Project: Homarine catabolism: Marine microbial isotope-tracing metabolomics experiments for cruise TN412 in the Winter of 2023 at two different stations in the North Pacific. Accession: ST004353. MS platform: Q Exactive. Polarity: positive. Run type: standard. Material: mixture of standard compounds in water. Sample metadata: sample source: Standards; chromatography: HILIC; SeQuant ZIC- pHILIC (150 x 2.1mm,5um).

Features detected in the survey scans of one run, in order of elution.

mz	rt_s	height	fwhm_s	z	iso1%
98.072	735	1.6e5	21	-	-
95.050	735	9.9e4	16	-	-
93.022	735	7.5e4	26	-	-
216.095	735	4.3e4	20	-	-
265.177	737	3.1e4	24	-	-
126.036	737	3.0e4	8	-	-
269.035	738	3.9e4	47	-	-
110.097	738	3.5e4	43	-	-
152.047	738	3.3e4	16	-	-
94.546	739	1.2e5	20	-	-
247.018	739	5.0e4	11	-	-
140.004	740	2.4e5	8	-	-
231.040	740	2.3e5	10	1	15
272.066	740	3.9e4	8	-	-
305.008	740	3.2e4	9	-	-
230.006	741	4.6e4	10	-	-
150.027	741	3.7e4	12	-	-
126.022	741	3.7e4	7	-	-
107.054	741	3.1e4	14	-	-
190.026	742	4.9e4	9	-	-
289.030	743	4.8e4	10	-	-
112.062	744	3.3e4	32	-	-
102.034	744	1.0e5	5	-	-
180.062	744	9.8e4	12	-	-
210.072	744	3.2e4	11	-	-
88.040	745	6.1e4	13	-	-
238.052	746	4.8e4	9	-	-
111.044	746	3.3e4	9	-	-
76.040	747	2.9e5	10	-	-
157.050	747	3.3e4	10	-	-
82.538	748	3.2e5	129	-	-
118.035	748	1.1e5	41	-	-
216.095	748	3.8e4	11	-	-
142.086	749	3.3e4	14	-	-
213.972	750	3.4e4	18	-	-
330.061	751	4.8e4	10	-	-
176.026	751	3.2e4	20	-	-
191.957	751	3.0e4	51	-	-
399.064	752	4.6e4	25	-	-
94.546	753	1.4e5	13	-	-
142.002	754	9.0e4	61	-	-
216.094	754	3.8e4	5	-	-
352.980	754	3.2e4	50	-	-
140.004	755	2.5e5	20	-	-
396.970	755	4.1e4	49	-	-
149.117	755	3.5e4	35	-	-
114.559	755	3.2e4	40	-	-
400.244	756	3.2e4	63	-	-
498.950	756	3.1e4	19	-	-
73.065	756	4.2e4	32	-	-
292.063	756	3.9e4	9	-	-
102.055	757	1.5e5	12	-	-
252.083	757	4.4e4	9	-	-
95.050	758	1.1e5	8	-	-
377.044	758	8.5e4	12	-	-
135.048	758	6.2e4	18	-	-
60.058	758	5.4e4	19	-	-
211.057	759	1.1e5	8	-	-
414.981	759	5.0e4	49	-	-
83.018	759	4.4e4	28	-	-
133.097	759	4.0e4	15	-	-
169.050	759	3.7e4	10	-	-
131.053	759	3.5e4	9	-	-
101.028	759	3.3e4	20	-	-
185.026	759	3.2e4	49	-	-
214.971	759	3.1e4	9	-	-
165.114	759	3.0e4	7	-	-
73.077	760	2.0e5	4	-	-
112.087	760	1.8e5	4	3	12
132.077	760	1.5e5	4	-	-
97.077	760	1.1e5	4	-	-
137.082	760	7.9e4	6	-	-
210.123	760	6.2e4	24	-	-
336.326	760	6.0e4	10	-	-
274.274	760	5.8e4	4	-	-
141.066	760	5.2e4	6	-	-
85.077	760	5.1e4	6	-	-
95.546	760	3.6e4	5	-	-
112.051	760	3.5e4	12	-	-
138.066	760	3.4e4	6	-	-
343.296	760	3.4e4	11	-	-
163.076	760	3.2e4	69	-	-
102.067	760	3.0e4	18	-	-
90.526	761	6.9e4	26	-	-
143.011	762	4.3e4	63	-	-
70.066	763	1.6e5	12	-	-
116.071	763	1.2e5	13	-	-
115.087	763	8.9e4	9	-	-
106.087	763	6.1e4	68	-	-
177.100	763	4.9e4	12	-	-
297.090	763	3.7e4	6	-	-
123.077	763	3.5e4	29	-	-
102.034	764	9.8e4	21	-	-
114.055	764	8.9e4	11	-	-
236.074	764	3.3e4	51	-	-
239.099	765	1.2e5	11	-	-
124.070	766	2.1e5	22	-	-
220.082	766	1.0e5	14	-	-
95.050	766	9.2e4	5	-	-
202.071	766	4.7e4	18	-	-
160.074	766	3.1e4	8	-	-
265.080	768	1.8e5	10	1	16
262.051	768	4.4e4	13	-	-
323.070	768	4.2e4	13	-	-
462.142	768	3.5e4	12	-	-
401.140	768	3.5e4	13	-	-
321.037	768	3.0e4	6	-	-
125.000	768	6.1e4	11	-	-
185.070	768	4.1e4	13	-	-
305.060	768	3.0e4	6	-	-
140.004	769	2.7e5	7	-	-
298.097	769	5.7e4	13	-	-
98.985	769	5.2e4	17	-	-
141.005	771	7.7e4	56	-	-
216.006	771	6.5e4	41	-	-
443.135	771	4.8e4	13	-	-
242.020	771	3.7e4	30	-	-
242.064	771	3.6e4	6	-	-
188.924	772	3.6e4	84	-	-
95.050	773	1.1e5	4	-	-
160.013	773	7.5e4	90	-	-
238.067	773	3.7e4	8	-	-
313.176	773	3.3e4	22	-	-
136.043	774	1.8e5	12	-	-
94.546	774	1.3e5	24	-	-
197.041	774	9.0e4	10	-	-
271.058	774	5.4e4	14	-	-
250.094	774	3.9e4	17	-	-
320.109	774	3.1e4	7	-	-
136.087	775	3.4e5	4	-	-
122.007	775	3.4e5	7	1	9
126.066	775	3.1e5	3	-	-
102.067	775	3.0e5	5	-	-
61.040	775	2.8e5	27	-	-
99.056	775	2.6e5	4	-	-
84.056	775	2.6e5	4	-	-
114.067	775	2.3e5	7	-	-
136.062	775	2.1e5	5	-	-
85.077	775	2.0e5	5	-	-
117.066	775	1.9e5	4	-	-
165.114	775	1.9e5	5	-	-
125.082	775	1.8e5	6	-	-
125.071	775	1.8e5	5	-	-
138.066	775	1.8e5	4	-	-
152.082	775	1.7e5	4	-	-
87.092	775	1.7e5	5	-	-
204.124	775	1.6e5	5	-	-
166.098	775	1.6e5	4	-	-
141.114	775	1.5e5	5	-	-
160.097	775	1.5e5	6	-	-
176.093	775	1.5e5	4	-	-
111.056	775	1.4e5	5	-	-
128.082	775	1.4e5	5	-	-
100.051	775	1.4e5	6	-	-
207.124	775	1.2e5	5	-	-
147.077	775	1.2e5	5	-	-
115.087	775	1.2e5	5	-	-
131.082	775	1.2e5	6	-	-
100.040	775	1.1e5	5	-	-
195.088	775	1.1e5	5	-	-
89.072	775	9.0e4	5	-	-
127.087	775	8.9e4	6	-	-
129.066	775	8.4e4	5	-	-
103.087	775	8.2e4	4	-	-
217.108	775	7.8e4	7	-	-
234.135	775	7.7e4	6	-	-
236.114	775	7.6e4	5	-	-
96.056	775	7.6e4	6	-	-
142.061	775	7.5e4	9	-	-
111.067	775	6.9e4	30	-	-
130.086	775	6.0e4	9	-	-
103.051	775	5.9e4	19	-	-
234.077	775	5.9e4	9	-	-
148.097	775	5.7e4	9	-	-
101.108	775	5.6e4	6	-	-
179.997	775	5.3e4	8	-	-
270.148	775	4.7e4	18	-	-
64.017	775	4.4e4	30	-	-
291.045	775	4.2e4	6	-	-
87.045	775	4.2e4	5	-	-
93.045	775	4.1e4	16	-	-
90.056	775	3.9e4	5	-	-
343.296	775	3.5e4	10	-	-
88.022	776	4.4e4	13	-	-
223.987	776	3.9e4	49	-	-
219.023	776	3.2e4	8	-	-
90.038	776	3.0e4	10	-	-
88.040	777	6.8e4	11	-	-
216.095	777	4.6e4	21	-	-
60.058	777	4.3e4	11	-	-
278.047	777	3.7e4	10	-	-
336.326	777	3.1e4	15	-	-
291.032	777	3.1e4	9	-	-
332.059	778	8.2e4	14	-	-
271.008	778	4.4e4	36	-	-
176.026	778	3.0e4	25	-	-
240.022	779	1.1e5	92	-	-
227.018	780	8.8e4	96	-	-
130.933	780	6.1e4	62	-	-
501.914	780	4.1e4	51	-	-
102.034	780	1.2e5	29	-	-
314.002	780	6.2e4	69	-	-
284.988	780	5.5e4	74	-	-
199.042	781	2.0e5	91	-	-
269.011	781	1.4e5	98	-	-
240.998	781	7.2e4	105	-	-
73.533	781	6.9e4	49	-	-
178.123	781	3.5e4	31	-	-
496.918	781	3.5e4	18	-	-
218.003	781	3.3e4	18	-	-
182.078	781	3.2e4	59	-	-
239.022	782	3.1e5	96	-	-
140.004	782	2.8e5	18	-	-
101.026	782	1.7e5	92	-	-
238.988	782	5.6e4	18	-	-
328.978	782	3.4e4	19	-	-
91.030	783	3.8e4	34	-	-
192.954	783	3.4e4	53	-	-
82.538	784	3.1e5	18	-	-
279.002	784	3.1e4	23	-	-
122.073	785	1.7e5	4	-	-
241.019	785	1.3e5	17	-	-
336.115	785	3.6e4	10	-	-
308.991	785	3.5e4	18	-	-
498.951	785	3.5e4	14	-	-
502.915	785	3.0e4	15	-	-
221.024	785	3.0e4	28	-	-
183.029	786	3.1e5	127	-	-
231.983	786	1.4e5	94	-	-
190.957	786	9.1e4	71	-	-
226.022	786	7.2e4	86	-	-
77.039	786	5.3e4	12	-	-
165.064	786	4.0e4	82	-	-
112.062	787	7.1e4	7	-	-
60.058	787	5.0e4	10	-	-
94.546	788	1.6e5	25	-	-
166.071	788	4.6e4	109	-	-
102.022	790	2.2e5	67	-	-
95.050	790	1.5e5	17	-	-
118.035	790	1.2e5	22	-	-
96.958	790	3.9e4	12	-	-
113.110	791	8.7e4	30	-	-
173.993	791	7.8e4	91	-	-
99.041	791	3.4e4	10	-	-
93.022	792	8.6e4	69	-	-
409.007	792	3.2e4	5	-	-
262.002	792	3.2e4	18	-	-
263.037	793	3.3e5	15	1	27
304.027	793	1.0e5	11	1	29
95.050	794	1.1e5	4	-	-
339.004	794	3.4e4	12	-	-
114.559	794	3.1e4	24	-	-
279.014	795	1.1e5	17	-	-
240.143	795	4.6e4	20	-	-
239.034	796	1.7e5	12	-	-
179.067	796	7.8e4	10	-	-
216.018	796	7.5e4	11	-	-
246.073	796	6.3e4	9	-	-
83.536	796	6.1e4	58	-	-
178.052	796	5.5e4	12	-	-
340.037	796	4.3e4	11	-	-
193.029	796	3.7e4	11	-	-
462.022	796	3.4e4	7	-	-
349.001	796	3.2e4	5	-	-
300.057	797	3.2e5	9	-	-
539.021	797	8.9e4	7	1	51
338.004	797	8.1e4	13	-	-
234.077	797	7.8e4	11	-	-
179.049	797	5.1e4	10	-	-
302.054	797	4.2e4	8	-	-
174.992	797	4.0e4	10	-	-
343.000	797	3.6e4	8	-	-
313.144	797	3.2e4	36	-	-
259.030	798	3.4e5	8	1	23
275.008	798	2.0e5	7	-	-
415.004	798	1.9e5	7	1	33
184.027	798	1.7e5	9	-	-
222.022	798	1.0e5	17	-	-
154.035	798	9.3e4	11	-	-
340.013	798	5.0e4	7	2	63
694.995	798	4.5e4	7	-	-
341.012	798	3.8e4	6	-	-
393.034	798	3.5e4	7	-	-
91.030	798	3.5e4	16	-	-
218.051	798	3.4e4	6	-	-
399.026	799	2.9e5	8	1	34
322.026	799	1.7e5	11	1	36
377.057	799	1.4e5	7	1	29
281.012	799	1.3e5	9	1	17
241.067	799	1.3e5	9	-	-
277.041	799	1.3e5	8	1	19
136.025	799	9.0e4	9	-	-
554.999	799	8.6e4	7	1	57
384.026	799	8.2e4	11	-	-
322.039	799	7.7e4	9	-	-
348.001	799	6.6e4	5	-	-
316.034	799	5.7e4	8	-	-
363.053	799	4.9e4	10	-	-
152.002	799	3.0e4	11	-	-
561.004	799	3.0e4	7	-	-
94.546	800	1.5e5	21	-	-
202.038	800	6.7e4	10	-	-
301.059	800	6.5e4	8	-	-
482.996	800	5.0e4	10	-	-
272.970	800	4.9e4	15	-	-
484.995	800	3.5e4	6	-	-
216.096	801	6.4e4	25	-	-
112.051	801	3.0e4	18	-	-
307.026	802	9.2e4	16	-	-
113.110	802	8.2e4	28	-	-
328.000	802	4.3e4	15	-	-
101.028	802	3.6e4	17	-	-
73.533	803	5.7e4	13	-	-
96.081	803	4.7e4	58	-	-
321.027	803	4.3e4	9	-	-
234.185	803	3.1e4	93	-	-
111.040	804	1.0e5	71	-	-
80.050	804	8.2e4	54	-	-
536.967	804	3.6e4	5	-	-
409.007	804	3.6e4	5	-	-
163.076	804	3.1e4	22	-	-
60.058	804	3.9e4	8	-	-
111.117	804	3.5e4	66	-	-
295.978	804	3.3e4	19	-	-
165.114	804	3.2e4	22	-	-
257.267	805	3.2e4	96	-	-
140.004	807	3.2e5	20	-	-
142.002	807	8.7e4	14	-	-
84.056	808	6.7e4	21	-	-
98.978	808	3.7e4	16	-	-
91.030	808	3.6e4	13	-	-
217.006	808	3.1e4	8	-	-
210.025	809	4.8e4	10	-	-
101.028	809	4.5e4	9	-	-
251.051	810	8.1e4	8	-	-
228.035	810	3.5e4	8	-	-
291.031	811	5.4e4	8	1	33
241.004	811	3.1e4	30	-	-
157.029	812	8.0e4	142	-	-
99.532	812	6.6e4	11	-	-
141.091	812	3.3e4	22	-	-
647.884	814	3.6e4	20	-	-
122.547	816	3.0e4	29	-	-
95.050	817	1.4e5	19	-	-
60.058	817	4.1e4	14	-	-
542.940	817	3.5e4	37	-	-
239.022	819	3.5e5	115	-	-
94.546	820	1.3e5	19	-	-
329.964	820	3.3e4	30	-	-
199.181	820	3.0e4	56	-	-
293.123	821	9.4e4	11	-	-
87.045	822	2.7e5	11	-	-
206.102	822	2.3e5	11	1	11
112.051	822	3.3e4	9	-	-
171.065	822	3.2e4	8	-	-
328.978	822	3.0e4	22	-	-
310.150	823	2.4e5	11	1	15
189.076	823	1.3e5	11	-	-
91.029	823	3.5e4	4	-	-
224.037	823	3.3e4	32	-	-
140.004	824	3.2e5	9	-	-
121.958	824	3.4e4	58	-	-
73.077	825	3.6e5	4	-	-
61.040	825	3.2e5	30	-	-
98.072	825	3.1e5	19	-	-
112.087	825	2.4e5	4	-	-
75.056	825	2.0e5	18	-	-
97.077	825	1.5e5	4	-	-
237.987	825	1.4e5	109	-	-
137.082	825	1.3e5	4	-	-
123.067	825	1.2e5	4	-	-
140.082	825	1.1e5	5	-	-
101.071	825	9.4e4	4	-	-
141.114	825	7.3e4	3	-	-
151.097	825	6.6e4	6	-	-
73.533	825	6.3e4	46	-	-
126.066	825	6.1e4	4	-	-
102.067	825	6.0e4	6	-	-
85.077	825	5.8e4	5	-	-
120.973	825	4.2e4	7	-	-
111.092	825	4.1e4	7	-	-
212.938	825	3.9e4	52	-	-
139.050	825	3.9e4	10	-	-
315.105	825	3.7e4	9	-	-
109.076	825	3.6e4	22	-	-
160.097	825	3.4e4	20	-	-
128.082	825	3.4e4	7	-	-
93.022	826	9.2e4	86	-	-
91.030	826	4.5e4	13	-	-
140.021	827	7.8e4	169	-	-
97.040	827	4.2e4	32	-	-
165.064	827	3.7e4	16	-	-
217.006	827	3.1e4	37	-	-
226.053	828	4.4e4	47	-	-
437.997	828	4.2e4	81	-	-
96.045	828	3.6e4	14	-	-
112.062	829	8.3e4	12	-	-
319.115	829	3.5e4	36	-	-
251.985	830	5.3e4	77	-	-
396.971	830	4.5e4	102	-	-
